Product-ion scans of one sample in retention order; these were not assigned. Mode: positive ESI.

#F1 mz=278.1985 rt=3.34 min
m/e = 75.0912 76.0945 127.1043 128.1077 174.1133 175.1166 278.1995
Rel. Int. = 39 100 10 8 16 9 5

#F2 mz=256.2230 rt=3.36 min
m/e = 89.0597 90.1099 91.1133 124.0757 137.1190 138.1222 192.1023 193.0859 196.0971 209.2142 210.1122 220.0978 221.0814 233.0109 238.1073 238.1447 239.0915 256.2234
Rel. Int. = 4 73 100 4 5 5 5 4 4 5 8 4 4 4 18 6 5 14

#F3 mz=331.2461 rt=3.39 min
m/e = 75.0911 76.0944 89.0622 90.0654 90.1097 91.1133 112.1121 119.1080 120.1116 122.0712 137.1187 138.1218 165.1330 166.1364 194.1312 195.1346
Rel. Int. = 7 25 3 13 6 10 8 6 10 3 4 6 100 98 27 21

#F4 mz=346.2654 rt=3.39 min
m/e = 76.0944 105.0846 127.1043 128.1076 143.0990 144.1027 174.0847 180.1518 181.1553 190.1081 191.1109 209.1502 210.1534 247.0966 265.1070 293.1017 311.1124 329.1221
Rel. Int. = 3 4 81 100 5 5 3 22 18 8 9 7 4 3 5 5 9 4

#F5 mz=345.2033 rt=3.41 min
m/e = 88.1031 89.0599 90.1099 91.1134 123.0802 126.1010 127.1043 128.1077 143.0992 179.1493 180.1519 181.1552 190.1080 191.1074 217.0862 221.0809 281.1025 310.1352
Rel. Int. = 4 7 10 9 5 37 100 61 8 5 8 4 7 5 4 4 4 4

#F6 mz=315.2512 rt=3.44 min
m/e = 75.0911 76.0945 89.0599 90.1099 91.1133 133.0860 134.0894 137.1189 138.1222 149.1382 150.1415 164.1572 165.1607 178.1364 179.1398 193.1546 241.2038
Rel. Int. = 32 79 7 12 22 5 3 6 7 100 99 11 7 36 28 4 6

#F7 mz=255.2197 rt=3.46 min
m/e = 89.1066 90.1099 91.1132 255.2196
Rel. Int. = 30 100 63 12

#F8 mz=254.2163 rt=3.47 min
m/e = 88.1032 89.1066 90.1099 91.1132 153.1023 254.2146
Rel. Int. = 12 70 100 42 3 14

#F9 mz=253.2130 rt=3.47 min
m/e = 87.0998 88.1032 89.1066 90.1099 91.1133 119.0858 133.0760 134.1188 147.0804 161.0963 189.0899 203.1182 207.1013 207.1313 235.1073 235.1481 236.1281 253.2128
Rel. Int. = 5 35 100 85 33 4 43 4 4 5 6 9 4 6 9 8 4 11

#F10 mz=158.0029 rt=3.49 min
m/e = 78.9972 97.0077 106.9920 125.0025
Rel. Int. = 10 41 51 100

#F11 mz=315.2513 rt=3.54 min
m/e = 75.0912 76.0945 90.1102 91.1133 137.1188 138.1220 149.1382 150.1415 161.0962 164.1574 178.1365 179.1397 205.0860 211.1661 212.1693 297.0844 297.1552 298.1316
Rel. Int. = 42 100 9 18 18 20 49 50 4 4 52 30 5 32 18 6 5 4

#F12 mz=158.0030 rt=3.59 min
m/e = 78.9972 97.0077 106.9920 125.0025
Rel. Int. = 10 41 50 100

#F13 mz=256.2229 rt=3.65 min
m/e = 90.1099 91.1131 137.1186 138.1219 256.2228
Rel. Int. = 70 100 4 4 11

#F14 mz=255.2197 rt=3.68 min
m/e = 89.1066 90.1099 91.1132 137.1187 208.2108 255.2195
Rel. Int. = 29 100 62 4 3 14

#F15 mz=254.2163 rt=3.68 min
m/e = 88.1033 89.1066 90.1099 91.1133 136.1154 137.1186 207.2073 254.2150
Rel. Int. = 12 69 100 39 4 4 4 19

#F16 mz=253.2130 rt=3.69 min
m/e = 87.1001 88.1032 89.1066 90.1099 91.1132 136.1157 193.0850 253.2158
Rel. Int. = 4 40 100 81 29 5 3 16

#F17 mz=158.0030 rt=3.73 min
m/e = 78.9972 97.0076 106.9919 125.0025
Rel. Int. = 11 42 52 100

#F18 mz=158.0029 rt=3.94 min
m/e = 78.9972 97.0076 106.9920 125.0025
Rel. Int. = 10 42 50 100

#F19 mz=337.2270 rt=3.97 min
m/e = 75.0911 76.0945 127.1043 128.1077 134.1190 135.1224 163.1175 164.1207 174.1132 175.1165 245.1167 255.1005 273.1138 291.1307 301.1094 319.1234 319.1636
Rel. Int. = 13 34 33 32 60 100 15 16 29 25 5 3 4 6 3 9 4

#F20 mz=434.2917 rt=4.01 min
m/e = 76.0944 90.1099 91.1133 149.1382 150.1414 178.1363 179.1398 256.1596 257.1624 297.2417
Rel. Int. = 6 37 100 15 20 8 11 15 12 4

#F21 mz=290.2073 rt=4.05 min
m/e = 88.1033 89.1066 90.1099 91.1132 125.0974 126.1009 127.1044 169.0861 172.1064 173.1098 227.1280 255.1228 290.2107
Rel. Int. = 25 79 100 42 4 5 3 12 7 7 4 4 33

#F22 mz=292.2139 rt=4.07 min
m/e = 89.1066 90.1099 91.1132 126.1010 127.1044 128.1073 173.1099 174.1132
Rel. Int. = 22 100 90 3 6 3 5 8

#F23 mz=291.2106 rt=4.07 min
m/e = 88.1031 89.1066 90.1099 91.1132 126.1010 127.1042 169.0866 170.0895 172.1072 173.1098 174.1128 175.1126 228.1023 245.1275 246.1137 273.1220 274.1084 291.2116
Rel. Int. = 6 49 100 59 5 3 6 12 4 8 4 3 7 7 6 13 8 25

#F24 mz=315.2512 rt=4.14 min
m/e = 76.0589 77.0622 90.1099 91.1132 137.1187 138.1221 149.1381 150.1414 178.1364 179.1397
Rel. Int. = 3 20 28 49 8 10 98 100 21 16

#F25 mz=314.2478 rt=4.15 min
m/e = 76.0589 77.0623 89.1066 90.1099 91.1133 137.1187 138.1221 148.1347 149.1381 150.1415 177.1331 178.1364 179.1397
Rel. Int. = 6 18 9 37 30 9 5 45 100 44 11 18 6

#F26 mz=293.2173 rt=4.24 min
m/e = 90.1099 91.1132 127.1043 128.1076 138.1221 293.2181
Rel. Int. = 7 14 100 88 4 10

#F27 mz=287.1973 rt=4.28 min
m/e = 86.0965 87.0999 88.1032 89.1066 90.1099 91.1133 123.0907 124.0943 125.0976 126.1009 169.0970 170.0997 171.1031 172.1064 287.1978
Rel. Int. = 8 28 85 100 53 13 13 28 28 11 3 16 25 15 11

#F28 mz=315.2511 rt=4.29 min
m/e = 90.1099 91.1132 137.1187 138.1220 149.1381 150.1414 178.1363 179.1397
Rel. Int. = 48 90 11 16 100 97 24 18

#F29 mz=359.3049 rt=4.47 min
m/e = 75.0911 76.0945 86.0965 89.1066 90.1099 91.1133 186.1118 193.1918 194.1952 195.1983 209.2145 222.1902 223.1936 224.1964 240.2013 241.2046 324.1149 324.1494
Rel. Int. = 20 35 6 19 87 100 4 46 70 19 4 24 30 5 7 7 4 4

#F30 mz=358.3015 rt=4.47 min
m/e = 75.0911 76.0945 89.1066 90.1099 91.1133 192.1886 193.1918 194.1951 222.1902 231.1021 259.1337 277.1071 295.1177 305.1018 305.1382 323.1123 323.1492 341.1225
Rel. Int. = 35 33 35 100 77 25 69 47 30 17 15 29 21 27 22 49 26 28

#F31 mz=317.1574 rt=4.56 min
m/e = 95.0494 97.0649 120.0812 121.0841 122.0876 123.0807 123.0904 140.0895 147.0805 171.1174 193.0856 229.0840 245.1362 259.1508 271.1362 299.1345 299.1651 317.1560
Rel. Int. = 2 2 2 5 4 3 2 3 2 3 2 2 3 5 3 4 2 100

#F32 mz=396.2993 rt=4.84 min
m/e = 75.0912 76.0945 89.1067 90.1100 91.1133 127.1044 128.1078 174.1134 193.1918 194.1951 195.1983 222.1900 223.1934 224.1968 315.1230 361.1276 361.1674 379.1357
Rel. Int. = 20 37 10 73 100 9 8 9 30 66 33 16 26 10 8 13 11 12

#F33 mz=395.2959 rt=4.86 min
m/e = 75.0911 76.0945 89.1067 90.1100 91.1133 193.1908 194.1956 225.1276 243.1374 271.1326 285.1481 303.1230 313.1440 331.1161 331.1548 341.1369 359.1503 377.1613
Rel. Int. = 38 37 40 100 98 57 78 36 34 35 41 39 55 34 68 39 75 76

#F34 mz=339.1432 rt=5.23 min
m/e = 89.0597 103.0753 173.0962 187.1111 209.0784 215.1064 229.1225 233.1166 247.1328 257.1170 275.1281 279.1198 293.1391 303.1224 303.1592 321.1336 321.1699 339.1418
Rel. Int. = 15 10 8 8 16 8 8 8 10 11 13 11 14 13 12 18 9 100

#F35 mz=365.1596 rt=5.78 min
m/e = 135.0806 145.1014 213.1274 241.1223 255.1391 257.1538 259.1321 273.1492 283.1335 301.1432 307.1514 319.1544 329.1378 329.1754 333.1299 347.1488 347.1852 365.1566
Rel. Int. = 10 10 10 13 20 12 16 13 16 33 12 23 20 18 11 31 12 100

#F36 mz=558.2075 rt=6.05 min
m/e = 158.0961 160.1116 186.1274 188.1432 200.1434 212.1431 214.1601 215.1669 226.1601 228.1749 412.2853 430.2951 558.2067
Rel. Int. = 5 7 8 5 9 8 7 9 9 26 9 97 100

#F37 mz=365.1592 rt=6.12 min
m/e = 119.0855 123.0804 135.0803 173.0960 185.1324 245.1176 255.1385 259.1322 273.1487 283.1333 287.1282 301.1434 319.1530 329.1383 329.1755 347.1505 347.1796 365.1572
Rel. Int. = 12 13 12 11 11 11 14 11 18 14 11 22 20 19 16 27 21 100

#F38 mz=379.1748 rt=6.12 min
m/e = 107.0855 119.0854 171.1169 241.1227 255.1377 269.1536 273.1483 287.1286 287.1644 297.1479 315.1588 319.1533 325.1431 333.1682 343.1543 361.1269 361.1657 379.1729
Rel. Int. = 6 6 6 7 7 9 10 6 8 10 13 7 6 13 15 8 19 100

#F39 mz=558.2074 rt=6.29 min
m/e = 158.0964 160.1121 184.1122 186.1277 188.1432 200.1434 212.1435 214.1590 215.1671 226.1591 228.1748 372.2533 412.2848 430.2954 558.2076
Rel. Int. = 3 7 3 14 4 7 9 5 6 14 22 3 7 82 100

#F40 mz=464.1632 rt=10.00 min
m/e = 97.0650 99.0442 194.1151 208.1308 318.2397 336.2511 464.1629
Rel. Int. = 4 5 49 14 3 100 13

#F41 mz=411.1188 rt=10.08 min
m/e = 123.0416 123.0802 181.0838 200.1732 223.0948 237.1097 343.1317
Rel. Int. = 12 9 3 5 5 6 100

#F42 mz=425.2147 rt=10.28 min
m/e = 121.0625 123.0416 123.0805 137.0574 177.0888 179.0681 179.1038 181.0833 193.0837 195.0989 223.0939 237.1097 253.1411 277.1411 295.1519 351.1766 357.1472 425.2116
Rel. Int. = 7 61 8 23 9 21 7 16 17 13 8 56 7 6 19 9 100 50

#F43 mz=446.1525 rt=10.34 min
m/e = 95.0857 97.0649 99.0440 123.0807 318.2406
Rel. Int. = 3 5 3 5 100

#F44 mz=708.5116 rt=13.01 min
m/e = 227.2010 327.0782 383.1410 439.2036 495.2660 496.2711 497.2713 551.3284 607.3913 663.4535
Rel. Int. = 4 10 31 54 100 4 4 50 52 42

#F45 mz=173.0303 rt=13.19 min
m/e = 90.9033 99.0033 122.0193 131.9298 132.0036 149.9405 150.0142 173.0301
Rel. Int. = 3 11 63 3 19 10 100 4

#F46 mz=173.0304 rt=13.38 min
m/e = 90.9033 99.0033 122.0193 131.9299 132.0037 149.9405 150.0143
Rel. Int. = 6 11 60 5 18 16 100

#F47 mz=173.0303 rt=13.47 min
m/e = 90.9033 99.0033 122.0193 131.9298 132.0036 149.9405 150.0143
Rel. Int. = 8 10 58 7 18 26 100

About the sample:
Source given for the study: environmental samples
MS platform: Q Exactive
Time: initial
Setting: dark incubation experiment
Material: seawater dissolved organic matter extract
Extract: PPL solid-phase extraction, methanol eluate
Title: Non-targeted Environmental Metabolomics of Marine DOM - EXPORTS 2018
